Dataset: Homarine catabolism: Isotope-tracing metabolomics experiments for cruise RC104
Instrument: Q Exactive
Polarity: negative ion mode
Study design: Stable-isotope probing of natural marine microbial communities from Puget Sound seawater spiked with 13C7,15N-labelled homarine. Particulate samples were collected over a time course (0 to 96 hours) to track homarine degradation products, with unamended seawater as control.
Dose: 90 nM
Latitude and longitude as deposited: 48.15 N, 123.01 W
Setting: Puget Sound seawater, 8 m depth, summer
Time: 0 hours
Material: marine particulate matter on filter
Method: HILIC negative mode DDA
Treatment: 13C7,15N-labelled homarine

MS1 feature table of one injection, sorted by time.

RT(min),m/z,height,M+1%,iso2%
23.87,61.0029,3.4e4,-,-
23.87,107.0602,3.4e4,-,-
23.87,95.0318,2.7e4,-,-
23.87,117.0030,2.4e4,-,-
23.89,199.0618,8.9e4,-,-
23.89,176.0821,7.3e4,-,-
23.89,84.0441,6.0e4,-,-
23.89,203.0931,5.9e4,-,-
23.89,174.0776,4.6e4,-,-
23.89,93.0191,4.2e4,-,-
23.89,125.0458,4.1e4,-,-
23.89,123.0664,4.1e4,-,-
23.89,61.9980,4.0e4,-,-
23.89,211.0830,3.8e4,-,-
23.89,225.0624,3.6e4,-,-
23.89,256.0837,3.5e4,-,-
23.89,158.0551,3.5e4,-,-
23.89,155.0353,3.5e4,-,-
23.89,163.0697,3.4e4,-,-
23.89,237.0625,3.4e4,-,-
23.89,186.0664,2.8e4,-,-
23.89,105.0183,2.4e4,-,-
23.91,106.0159,8.4e4,-,-
23.91,200.0570,6.8e4,-,-
23.91,158.0462,5.5e4,-,-
23.91,131.0448,5.1e4,-,-
23.91,146.0459,4.4e4,-,-
23.91,176.0649,4.2e4,-,-
23.91,234.0991,4.0e4,-,-
23.91,102.9874,3.7e4,-,-
23.91,158.0714,3.7e4,-,-
23.91,228.0694,3.3e4,-,-
23.91,124.0221,3.3e4,-,-
23.91,118.0286,3.2e4,-,-
23.93,248.0786,4.5e4,-,-
23.93,192.0518,4.2e4,-,-
23.93,211.2788,4.0e4,-,-
23.93,121.0588,3.7e4,-,-
23.93,119.0476,3.6e4,-,-
23.93,120.0316,3.2e4,-,-
23.93,152.0342,2.7e4,-,-
23.93,127.9978,2.4e4,-,-
23.94,164.0819,8.2e4,-,-
23.94,259.9193,6.0e4,-,-
23.94,110.0364,4.6e4,-,-
23.94,226.0729,4.5e4,-,-
23.94,61.0361,4.3e4,-,-
23.94,247.0833,3.6e4,-,-
23.94,241.0840,3.0e4,-,-
23.96,191.0931,6.3e4,-,-
23.96,143.1066,5.4e4,-,-
23.96,145.0244,3.8e4,-,-
23.96,250.0943,3.1e4,-,-
23.98,194.0676,4.1e4,-,-
23.99,204.0771,3.8e4,-,-
23.99,174.9735,3.6e4,-,-
23.99,280.9053,3.2e4,-,-
23.99,237.0625,3.0e4,-,-
23.99,179.0647,2.7e4,-,-
24.01,63.9994,3.7e4,-,-
24.01,229.0726,3.3e4,-,-
24.02,210.0514,4.6e4,-,-
24.02,212.1322,3.0e4,-,-
24.04,238.9482,6.0e4,-,-
24.04,71.0238,3.5e4,-,-
24.04,115.0056,3.0e4,-,-
24.06,103.0024,8.0e4,-,-
24.08,146.0461,4.5e4,-,-
24.08,125.0537,4.3e4,-,-
24.08,195.0879,4.2e4,-,-
24.08,61.0257,3.9e4,-,-
24.08,212.0174,3.7e4,-,-
24.08,225.0623,3.3e4,-,-
24.08,182.0273,3.2e4,-,-
24.09,142.0134,4.7e4,-,-
24.09,118.0133,4.6e4,-,-
24.09,288.8865,3.4e4,-,-
24.11,98.0427,6.3e4,-,-
24.11,185.0460,6.2e4,-,-
24.13,161.0346,4.7e4,-,-
24.14,132.0304,3.9e4,-,-
24.14,89.0343,3.8e4,-,-
24.16,157.0244,6.1e4,-,-
24.16,235.0832,5.6e4,-,-
24.16,151.0695,4.2e4,-,-
24.18,138.0378,8.2e4,-,-
24.18,160.0619,7.8e4,-,-
24.18,158.9553,6.6e4,-,-
24.18,108.0078,5.5e4,-,-
24.18,133.0144,4.0e4,-,-
24.20,153.0407,8.7e4,-,-
24.20,158.0463,6.5e4,-,-
24.20,145.0243,6.2e4,-,-
24.20,165.0659,5.7e4,-,-
24.20,124.0266,5.2e4,-,-
24.20,164.0567,4.9e4,-,-
24.20,149.0822,4.7e4,-,-
24.20,193.0359,4.4e4,-,-
24.23,120.0272,6.8e4,-,-
24.23,142.0498,6.0e4,-,-
